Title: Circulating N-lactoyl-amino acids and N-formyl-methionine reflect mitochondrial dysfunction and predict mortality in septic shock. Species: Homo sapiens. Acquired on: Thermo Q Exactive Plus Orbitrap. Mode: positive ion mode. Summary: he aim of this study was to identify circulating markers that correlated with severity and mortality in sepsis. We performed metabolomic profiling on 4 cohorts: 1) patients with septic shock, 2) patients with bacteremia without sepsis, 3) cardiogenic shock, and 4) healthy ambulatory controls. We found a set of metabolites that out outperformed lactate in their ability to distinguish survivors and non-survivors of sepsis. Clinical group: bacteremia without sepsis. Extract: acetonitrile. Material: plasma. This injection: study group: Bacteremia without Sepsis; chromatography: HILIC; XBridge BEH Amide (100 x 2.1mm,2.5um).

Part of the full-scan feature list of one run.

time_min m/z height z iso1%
3.48 179.147 1.6e5 - -
3.48 224.128 1.6e5 - -
3.48 207.059 1.4e5 - -
3.48 193.061 1.3e5 - -
3.48 79.006 1.3e5 - -
3.48 79.450 1.2e5 - -
3.48 323.196 1.1e5 - -
3.48 111.056 1.1e5 - -
3.48 233.128 1.0e5 - -
3.48 206.102 8.2e4 - -
3.48 234.041 7.2e4 - -
3.48 174.149 5.4e4 - -
3.48 119.126 5.2e4 - -
3.50 404.301 4.9e4 - -
3.52 199.083 8.0e5 1 8
3.52 603.293 3.8e5 1 32
3.52 621.304 2.2e5 1 40
3.52 171.088 2.2e5 - -
3.52 638.330 1.1e5 - -
3.52 211.118 9.2e4 - -
3.52 143.082 6.0e4 - -
3.54 430.295 6.8e5 1 30
3.54 528.262 5.4e5 1 30
3.54 591.318 2.6e5 - -
3.54 583.255 2.2e5 1 40
3.54 102.128 2.1e5 - -
3.54 259.173 1.1e5 - -
3.54 448.306 1.1e5 - -
3.54 99.044 9.9e4 - -
3.54 377.145 9.6e4 - -
3.54 182.052 8.0e4 - -
3.54 168.102 6.5e4 - -
3.54 418.553 6.4e4 - -
3.56 150.113 8.8e5 - -
3.56 126.066 5.0e5 - -
3.56 154.072 4.4e5 - -
3.56 298.115 3.7e5 1 13
3.56 133.032 3.5e5 - -
3.56 579.293 2.2e5 1 45
3.56 285.027 2.0e5 - -
3.56 597.303 1.9e5 - -
3.56 207.049 1.8e5 - -
3.56 265.130 1.3e5 - -
3.56 545.289 1.3e5 - -
3.56 103.021 7.0e4 - -
3.56 132.102 6.2e4 - -
3.56 113.107 5.7e4 - -
3.56 205.086 5.0e4 - -
3.58 296.149 7.9e5 1 18
3.58 192.069 3.7e5 - -
3.58 485.268 2.6e5 - -
3.58 344.041 2.4e5 - -
3.58 244.093 2.3e5 - -
3.58 158.118 2.2e5 - -
3.58 240.159 1.7e5 - -
3.58 589.302 1.4e5 1 37
3.58 337.051 9.0e4 - -
3.58 522.177 8.0e4 - -
3.58 112.112 7.8e4 - -
3.58 284.134 6.5e4 - -
3.58 104.053 5.4e4 - -
3.58 174.058 5.2e4 - -
3.58 326.196 5.1e4 - -
3.58 417.555 4.8e4 - -
3.60 342.044 1.0e6 - -
3.60 112.051 5.1e5 - -
3.60 182.067 3.8e5 - -
3.60 303.171 3.3e5 1 20
3.60 197.129 2.6e5 1 14
3.60 83.049 1.5e5 - -
3.60 483.234 1.3e5 - -
3.60 150.058 1.3e5 - -
3.60 510.252 1.2e5 - -
3.60 227.175 9.2e4 - -
3.60 88.064 9.0e4 - -
3.60 871.078 7.3e4 - -
3.60 713.092 5.8e4 - -
3.60 146.063 5.1e4 - -
3.62 530.278 1.1e6 1 28
3.62 245.150 9.9e5 1 12
3.62 597.364 9.8e5 1 38
3.62 442.059 5.7e5 1 8
3.62 321.181 5.1e5 1 19
3.62 147.065 4.0e5 - -
3.62 450.321 3.8e5 - -
3.62 83.060 3.2e5 - -
3.62 512.268 3.0e5 1 23
3.62 186.113 2.2e5 - -
3.62 129.055 2.1e5 - -
3.62 219.076 1.9e5 - -
3.62 339.048 1.8e5 - -
3.62 79.450 1.7e5 - -
3.62 335.160 1.7e5 - -
3.62 167.091 1.7e5 - -
3.62 412.285 1.4e5 - -
3.62 341.044 1.1e5 - -
3.62 79.672 9.1e4 - -
3.62 78.784 8.4e4 - -
3.62 81.034 7.9e4 - -
3.62 419.551 7.3e4 - -
